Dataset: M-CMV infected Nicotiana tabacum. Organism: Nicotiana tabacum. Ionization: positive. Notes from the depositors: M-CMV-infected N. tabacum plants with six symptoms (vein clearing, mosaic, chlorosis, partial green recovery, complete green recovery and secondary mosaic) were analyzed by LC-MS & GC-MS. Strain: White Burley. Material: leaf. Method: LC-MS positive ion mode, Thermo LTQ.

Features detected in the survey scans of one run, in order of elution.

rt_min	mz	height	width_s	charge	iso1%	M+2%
4.21	226.1	7.8e4	2	-	-	-
4.23	212.1	1.2e6	2	1	24	4
4.23	195.2	2.2e5	2	-	-	-
4.23	194.3	6.7e4	2	-	-	-
4.23	217.1	6.2e4	2	-	-	-
4.25	95.6	1.3e5	9	-	-	-
4.29	450.3	4.8e5	2	1	24	4
4.29	246.3	4.8e5	2	1	16	2
4.29	455.4	2.9e5	2	1	22	5
4.29	954.5	1.8e5	2	1	81	24
4.31	290.4	2.4e5	2	1	20	5
4.31	96.1	3.7e5	6	-	-	-
4.34	488.2	1.1e5	2	1	24	-
4.34	359.4	1.0e5	2	1	30	-
4.36	357.4	1.5e5	2	1	19	-
4.36	95.6	1.0e5	2	-	-	-
4.36	352.1	9.4e4	2	1	21	16
4.37	372.0	5.1e5	2	1	17	4
4.37	377.3	1.2e5	2	1	17	-
4.44	96.0	3.5e5	6	-	-	-
4.45	967.3	1.3e5	2	1	44	24
4.45	807.5	1.5e6	2	1	40	13
4.45	829.5	4.1e5	2	1	49	15
4.47	374.3	1.0e5	2	-	-	-
4.48	954.5	2.9e5	2	1	75	29
4.50	96.7	1.3e6	143	1	4	-
4.50	93.0	6.7e4	132	-	-	-
4.51	305.2	8.5e4	2	1	20	20
4.51	363.4	7.8e4	2	1	16	-
4.54	95.8	2.1e5	7	-	-	-
4.55	403.4	1.1e5	3	1	34	-
4.55	230.3	6.3e4	2	-	-	-
4.56	374.2	2.4e5	2	1	19	5
4.56	379.3	8.2e4	2	-	-	-
4.57	477.4	2.3e5	2	1	29	8
4.57	823.4	1.2e5	2	1	45	13
4.57	455.1	8.8e4	2	1	28	-
4.58	470.2	1.2e6	2	1	27	6
4.58	475.3	4.2e5	2	1	23	-
4.58	394.3	2.4e5	2	1	29	8
4.58	399.4	1.1e5	2	1	30	11
4.60	288.1	4.4e5	2	1	15	-
4.60	293.3	2.4e5	2	1	16	-
4.60	253.2	6.5e4	2	-	-	-
4.61	805.4	3.7e5	2	1	46	11
4.61	199.2	1.7e5	2	-	-	-
4.61	827.6	9.2e4	2	1	51	24
4.62	210.2	2.8e5	2	1	18	-
4.62	372.1	9.6e4	2	-	-	-
4.62	226.1	8.4e6	2	1	27	4
4.62	209.2	1.0e6	2	-	-	-
4.62	208.2	5.6e5	2	-	-	-
4.62	231.1	4.2e5	2	-	-	-
4.62	232.2	1.2e5	2	1	17	-
4.62	433.2	8.9e4	2	-	-	-
4.62	434.1	8.6e4	3	-	-	-
4.63	225.2	7.9e5	3	-	-	-
4.63	207.2	1.3e5	2	-	-	-
4.64	224.5	6.6e4	2	-	-	-
4.64	490.2	3.1e5	2	1	23	7
4.64	390.1	9.4e4	2	-	-	-
4.65	389.1	6.4e4	2	-	-	-
4.66	525.5	1.0e5	3	1	29	-
4.66	502.3	8.0e4	2	1	46	13
4.66	507.5	7.9e4	2	1	31	-
4.67	314.3	2.2e5	2	-	-	-
4.67	331.1	2.2e5	2	-	-	-
4.67	315.2	1.3e5	2	1	30	11
4.67	332.2	1.0e5	2	1	32	13
4.67	336.3	8.2e4	2	-	-	-
4.68	268.3	9.3e4	2	-	-	-
4.72	479.4	4.3e5	2	1	26	5
4.72	474.1	2.3e5	2	1	24	-
4.74	96.1	4.3e5	8	-	-	-
4.75	507.5	1.9e5	2	1	32	9
4.75	502.1	1.7e5	2	1	28	7
4.76	527.5	7.3e4	3	1	42	-
4.77	805.4	8.0e5	2	1	53	15
4.77	827.6	2.0e5	2	1	49	15
4.77	216.1	8.5e4	2	-	-	-
4.77	274.4	1.6e6	2	1	16	2
4.78	318.4	9.1e5	2	1	20	2
4.78	479.4	1.5e5	2	1	28	-
4.78	474.1	6.6e4	2	-	-	-
4.79	362.4	1.7e5	2	1	26	-
4.80	416.1	2.7e5	2	1	21	-
4.80	421.3	1.7e5	2	-	-	-
4.80	288.4	1.2e5	5	-	-	-
4.80	422.3	8.8e4	2	1	24	-
4.82	230.3	2.5e5	2	1	19	-
4.83	346.2	2.0e6	2	1	19	3
4.83	351.3	6.3e5	2	1	24	4
4.83	679.0	2.3e5	2	1	25	-
4.83	311.2	8.1e4	2	1	29	-
4.83	213.1	8.1e4	2	-	-	-
4.83	293.3	6.9e4	2	-	-	-
4.84	158.2	1.3e5	2	-	-	-
4.84	310.2	1.1e5	2	-	-	-
4.84	315.3	7.0e4	2	1	31	-
4.84	240.1	6.9e4	2	-	-	-
4.85	186.2	5.1e5	2	1	16	3
4.85	244.2	4.6e5	2	1	18	4
4.85	266.3	1.1e5	2	1	23	-
4.86	288.4	6.4e5	2	1	20	9
4.88	228.3	5.7e5	2	1	15	-
4.88	282.2	2.8e5	2	1	15	-
4.88	250.3	6.5e4	2	1	25	-
4.89	244.3	1.6e5	2	-	-	-
4.91	288.4	1.6e6	2	1	19	2
4.91	372.2	8.0e4	4	1	36	-
4.91	377.4	7.6e4	3	1	29	-
4.93	95.7	1.6e5	3	-	-	-
4.93	287.3	1.5e5	3	-	-	-
4.93	345.4	1.2e5	2	-	-	-
4.93	244.3	3.0e5	2	1	21	-
4.93	529.6	6.4e4	4	1	25	-
4.95	393.4	5.9e5	3	1	22	5
4.95	303.3	2.1e5	3	-	-	-
4.95	304.3	1.4e5	4	-	-	-
4.95	197.1	1.0e5	3	-	-	-
4.95	195.1	9.2e4	3	-	-	-
4.95	348.2	4.6e5	2	1	21	5
4.95	404.1	3.9e5	2	1	22	5
4.95	353.4	2.0e5	2	-	-	-
4.95	291.3	8.7e4	2	1	22	-
4.95	409.4	6.8e4	2	1	30	-
4.96	225.2	2.8e5	2	1	17	-
4.96	354.3	1.1e5	3	-	-	-
4.97	388.0	1.7e5	3	1	22	-
4.97	371.3	7.9e4	2	-	-	-
4.97	302.5	6.9e5	3	-	-	-
4.97	346.5	3.9e5	2	1	28	-
4.97	390.5	6.7e4	2	-	-	-
4.98	302.4	4.8e5	2	-	-	-
4.98	547.5	7.1e4	2	1	24	-
4.98	258.4	8.5e4	2	1	19	-
5.01	996.1	8.3e4	3	-	-	-
5.01	316.5	1.5e6	2	1	19	-
5.03	272.4	1.5e5	3	1	21	-
5.03	356.2	4.8e5	3	1	26	5
5.03	318.4	1.4e5	2	1	22	-
5.04	361.4	3.9e5	3	1	23	7
5.04	95.6	9.9e4	5	-	-	-
5.05	374.6	1.9e5	4	1	34	-
5.05	311.3	1.8e5	2	-	-	-
5.05	284.4	1.1e5	3	1	29	-
5.05	355.5	1.1e5	2	-	-	-
5.06	330.4	3.5e5	2	1	22	19
5.06	374.5	1.4e5	3	-	-	-
5.06	478.3	9.0e4	2	1	37	-
5.06	483.4	7.8e4	2	1	28	-
5.06	360.3	6.8e4	2	-	-	-
5.07	328.2	4.5e5	2	1	21	-
5.07	333.4	2.0e5	2	1	16	-
5.08	344.5	1.1e5	2	-	-	-
5.08	275.2	1.0e5	2	1	24	29
5.08	631.5	9.3e4	2	-	-	-
5.08	312.2	6.6e4	2	-	-	-
5.08	626.2	6.5e4	2	1	32	20
5.11	343.4	1.2e5	2	-	-	-
5.11	509.5	8.4e4	3	1	35	-
5.11	358.5	7.5e4	2	-	-	-
5.12	337.3	1.7e5	1	-	-	-
5.13	332.1	2.5e5	2	-	-	-
5.13	659.5	6.3e4	2	1	38	-
5.13	432.1	2.3e6	1	1	27	5
5.13	437.4	4.5e5	2	1	24	6
5.14	248.2	8.7e4	2	-	-	-
5.14	372.5	8.2e4	2	-	-	-
5.14	751.9	6.4e4	2	1	25	-
5.15	303.3	2.5e5	2	-	-	-
5.15	343.4	2.1e5	2	1	26	-
5.15	338.1	1.5e5	2	-	-	-
5.15	330.2	7.9e4	2	1	31	-
5.17	645.5	4.6e5	2	1	35	7
5.17	640.2	3.3e5	3	1	37	10
5.19	345.4	1.8e5	2	-	-	-
5.19	305.2	1.5e5	2	1	24	-
5.19	287.3	1.5e5	2	1	28	-
5.19	328.2	1.2e5	2	1	24	-
5.19	468.7	7.9e4	1	1	46	12
5.20	591.5	3.2e5	1	1	49	10
5.21	244.1	1.3e5	3	-	-	-
5.21	687.5	9.7e4	2	1	43	-
5.22	370.2	1.7e5	3	1	30	-
5.22	407.5	1.1e5	3	1	27	-
5.22	699.7	9.1e4	3	-	-	-
5.22	195.1	7.5e4	4	-	-	-
5.22	659.5	4.9e5	2	1	32	11
5.22	654.2	4.3e5	2	1	34	9
5.22	375.4	7.2e4	3	-	-	-
5.25	324.5	6.2e6	2	1	20	3
5.25	346.4	1.1e6	2	1	25	3
5.25	323.5	1.0e6	2	-	-	-
5.25	647.3	3.6e5	2	1	35	12
5.25	669.4	1.8e5	2	1	52	-
5.25	646.3	1.6e5	1	-	-	-
5.25	322.5	1.4e5	2	-	-	-
5.25	377.6	1.3e5	2	-	-	-
5.25	343.4	6.8e4	2	-	-	-
5.26	296.2	1.2e5	1	1	21	-
5.27	235.3	7.0e4	2	-	-	-
5.27	607.6	6.5e4	5	1	42	-
5.27	340.2	4.7e5	2	1	23	3
5.27	345.4	2.4e5	3	-	-	-
5.27	671.6	1.6e5	2	1	32	12
5.27	384.2	1.2e5	3	1	29	-
5.27	701.6	1.1e5	2	1	44	17
5.27	666.3	1.0e5	2	1	32	-
5.27	289.3	8.5e4	2	-	-	-
5.28	338.4	2.4e5	4	1	38	-
5.28	249.3	1.1e5	2	1	18	-
5.29	681.7	1.2e5	2	1	45	21
5.29	526.7	8.6e4	1	1	39	14
5.30	360.3	3.4e5	2	1	18	-
5.30	365.2	1.6e5	2	1	22	-
5.31	255.4	2.3e6	2	1	17	2
5.31	277.4	2.0e5	2	-	-	-
5.31	531.4	1.3e5	1	-	-	-
5.31	314.1	7.8e4	2	1	33	-
5.32	555.2	2.1e5	2	1	39	-
5.32	220.2	9.0e4	2	1	19	-
5.33	279.1	3.5e6	2	1	18	2
5.33	579.1	8.7e5	2	1	26	5
5.33	301.2	7.3e5	2	1	16	-
5.33	509.4	4.2e5	1	1	28	6
5.33	504.2	3.7e5	2	1	22	-
5.33	573.6	1.6e5	2	1	41	9
5.33	295.3	1.1e5	2	-	-	-
5.33	572.7	7.6e4	2	-	-	-
5.33	86.8	2.5e5	44	-	-	-
5.33	293.3	1.1e5	2	1	32	-
5.34	271.3	2.0e5	2	1	23	-
5.34	289.3	1.9e5	2	-	-	-
5.34	329.4	1.0e5	2	1	32	-
5.35	554.8	1.4e5	1	-	-	-
5.36	399.4	1.1e5	2	-	-	-
5.38	288.4	9.7e4	2	-	-	-
5.39	965.9	1.0e5	5	1	44	20
5.40	699.6	9.4e5	2	1	40	-
5.40	694.2	4.0e5	2	-	-	-
5.40	767.4	7.3e4	2	1	36	-
5.41	635.1	7.3e5	2	1	39	-
5.41	303.3	1.8e5	2	-	-	-
5.41	559.6	1.4e5	1	-	-	-
5.41	560.6	8.7e4	2	-	-	-
5.41	577.4	6.7e4	3	-	-	-
5.42	289.3	2.2e6	2	1	26	4
5.42	329.4	1.2e6	2	1	21	3
5.42	324.1	1.0e6	1	1	21	2
5.42	271.3	8.6e5	2	1	23	9
5.42	306.2	3.8e5	2	1	27	-
5.42	323.4	1.3e5	3	-	-	-
5.43	96.2	1.7e5	3	-	-	-
5.43	634.6	7.0e4	3	-	-	-
5.43	304.2	8.4e5	2	1	18	-
5.43	309.3	1.3e5	2	-	-	-
5.43	518.5	8.9e4	2	-	-	-
5.45	537.5	4.6e5	1	1	30	-
5.45	533.3	8.2e4	2	1	14	-
5.46	937.8	1.1e6	3	1	52	17
5.46	932.5	3.4e5	5	1	44	12
5.47	701.6	1.3e5	4	1	35	-
5.48	299.2	9.8e4	2	1	27	-
5.48	316.2	8.5e4	2	-	-	-
5.49	289.2	2.1e6	2	1	21	3
5.49	329.3	1.1e6	2	1	22	3
5.49	635.2	7.5e5	2	1	51	-
5.49	271.3	7.2e5	2	1	21	-
5.49	306.1	5.3e5	2	1	30	5
5.49	305.4	1.3e5	2	-	-	-
5.49	559.6	1.1e5	3	1	44	-
5.49	303.5	8.1e4	5	-	-	-
5.49	577.3	8.0e4	2	1	35	14
5.50	793.8	1.0e5	3	-	-	-
5.51	799.8	8.9e5	3	1	51	14
5.51	794.5	4.1e5	4	1	55	14
5.51	520.5	1.6e5	2	1	25	-
5.51	542.5	8.8e4	2	-	-	-
5.52	654.3	2.6e5	1	1	34	9
5.52	637.5	1.3e5	2	1	34	14
5.53	289.3	2.0e5	1	-	-	-
5.53	329.4	1.5e5	2	1	23	-
5.53	271.4	1.0e5	2	-	-	-
5.53	677.7	7.6e4	2	1	45	18
5.53	723.7	7.0e4	2	1	35	-
5.54	760.7	1.3e5	6	1	41	23
5.54	370.3	7.6e4	2	-	-	-
5.54	324.3	7.1e4	2	1	33	-
5.55	769.8	1.6e6	3	1	47	14
5.55	764.4	1.3e6	3	1	52	13
5.55	585.7	1.5e5	3	1	41	11
5.56	758.7	1.6e5	5	1	58	-
5.57	837.3	6.2e4	3	1	61	-
5.57	885.7	4.0e5	8	1	60	-
5.59	325.4	2.6e5	1	1	24	-
5.59	320.2	2.4e5	2	1	23	-
5.60	329.4	8.5e4	2	1	28	-
5.60	289.3	6.4e4	2	-	-	-
5.61	332.3	1.1e5	2	1	21	-
5.62	96.1	8.4e4	13	-	-	-
5.62	721.8	7.0e4	4	1	52	-
5.62	907.7	1.8e5	5	1	63	-
5.62	518.5	1.0e5	2	1	26	-
5.63	496.5	1.8e5	2	1	29	11
5.63	372.2	6.8e4	2	1	28	-
5.65	731.8	7.2e4	2	1	45	12
5.66	959.8	3.0e6	3	1	57	18
5.66	954.5	7.7e5	3	1	53	19
5.66	444.3	1.4e5	3	1	28	-
5.66	613.7	6.2e4	3	1	41	-
5.68	536.2	1.7e5	2	-	-	-
5.68	953.8	7.5e4	3	-	-	-
5.68	887.8	1.3e5	19	1	57	-
5.68	537.2	1.0e5	3	-	-	-
5.68	271.3	8.2e4	5	-	-	-
5.68	786.8	7.8e4	4	1	59	23
5.69	699.7	1.3e5	14	-	-	-
5.69	797.8	1.0e5	3	1	48	-
5.69	871.8	9.9e4	9	1	70	26
5.70	785.8	6.2e4	3	-	-	-
5.71	721.8	7.6e4	8	1	52	-
5.72	829.8	1.1e5	2	1	51	-
5.72	601.6	9.4e4	2	1	61	18
5.73	256.4	3.6e5	2	1	17	-
5.73	306.1	2.0e5	2	1	28	-
5.73	289.3	1.5e5	2	1	26	-
5.73	278.5	1.1e5	2	-	-	-
5.73	311.4	9.7e4	2	1	24	-
5.76	783.8	8.1e4	4	-	-	-
5.76	282.4	2.6e5	2	1	22	-
5.76	630.5	1.6e5	3	1	51	10
5.78	348.2	5.2e6	2	1	19	3
5.78	683.0	5.1e6	2	1	28	5
5.78	353.4	4.0e6	2	1	22	3
5.78	331.3	5.9e5	2	1	21	3
5.78	909.8	1.1e5	8	1	63	-
5.78	313.5	1.1e5	2	1	25	12
5.78	635.7	1.1e5	3	1	47	20
5.78	681.3	1.0e5	2	-	-	-
5.78	421.1	1.0e5	2	1	32	-
5.78	772.5	7.8e4	3	1	42	-
5.80	777.9	1.4e5	6	1	66	-
5.80	601.5	9.1e4	3	1	42	16
5.81	780.9	7.5e4	6	-	-	-
5.83	779.9	1.5e5	6	-	-	-
5.84	756.7	1.4e5	3	1	42	17
5.86	771.8	6.1e5	3	1	44	18
5.86	766.4	2.8e5	3	1	53	14
5.86	96.1	1.1e5	13	-	-	-
5.86	783.8	8.6e4	4	-	-	-
5.86	765.8	6.9e4	2	-	-	-
5.86	941.9	6.3e4	6	1	57	-
5.87	813.8	1.1e5	3	1	54	-
5.87	429.6	1.0e5	3	1	30	-
5.88	782.8	1.7e5	4	-	-	-
5.88	935.9	6.4e4	6	-	-	-
5.88	804.8	6.2e4	6	-	-	-
5.89	775.8	1.4e5	4	1	43	-
5.90	786.8	1.2e5	7	-	-	-
5.93	551.5	2.3e5	2	1	50	11
5.93	599.5	1.2e5	2	1	47	21
5.93	568.7	1.0e5	2	1	52	18
5.94	811.8	9.2e4	4	1	59	-
5.96	806.8	7.6e4	3	1	51	-
5.97	939.9	1.7e5	2	1	51	20
5.97	808.8	1.4e5	2	1	52	15
5.97	663.6	1.4e5	3	1	65	16
5.97	381.5	7.7e4	2	-	-	-
5.97	784.7	6.7e4	3	-	-	-
5.97	787.8	6.2e4	7	-	-	-
5.97	284.5	3.0e5	2	1	19	5
5.99	934.5	7.1e4	3	-	-	-
6.00	391.2	3.3e5	2	1	27	-
6.01	792.5	2.7e6	3	1	42	12
6.01	613.7	2.9e5	2	1	47	13
6.01	797.8	2.7e6	4	1	45	14
6.01	934.4	7.6e4	2	1	53	-
6.02	388.2	6.7e4	2	1	22	-
6.03	737.9	6.3e5	2	-	-	-
6.04	739.0	6.0e6	2	1	24	7
6.04	376.2	5.6e6	2	1	24	3
6.04	381.5	3.3e6	2	1	24	4
6.04	359.3	9.3e5	2	1	23	3
6.04	714.5	4.8e5	2	1	47	13
6.04	775.8	3.1e5	4	1	43	17
6.04	341.5	2.0e5	2	1	18	-
6.04	736.8	1.9e5	2	-	-	-
6.04	770.4	1.7e5	5	1	64	17
6.04	713.7	6.4e4	2	-	-	-
6.04	449.3	6.8e4	2	1	24	-
6.06	602.5	7.1e4	3	1	43	-
6.08	796.5	2.1e5	4	-	-	-
6.08	336.5	6.8e4	2	1	29	9
6.08	801.8	8.0e5	3	1	49	-
6.08	700.6	1.9e5	4	1	51	21
6.08	593.6	1.3e5	2	1	40	12
6.08	699.8	6.6e4	3	-	-	-
6.11	810.2	5.5e5	3	-	-	-
6.11	807.1	9.7e5	3	-	-	-
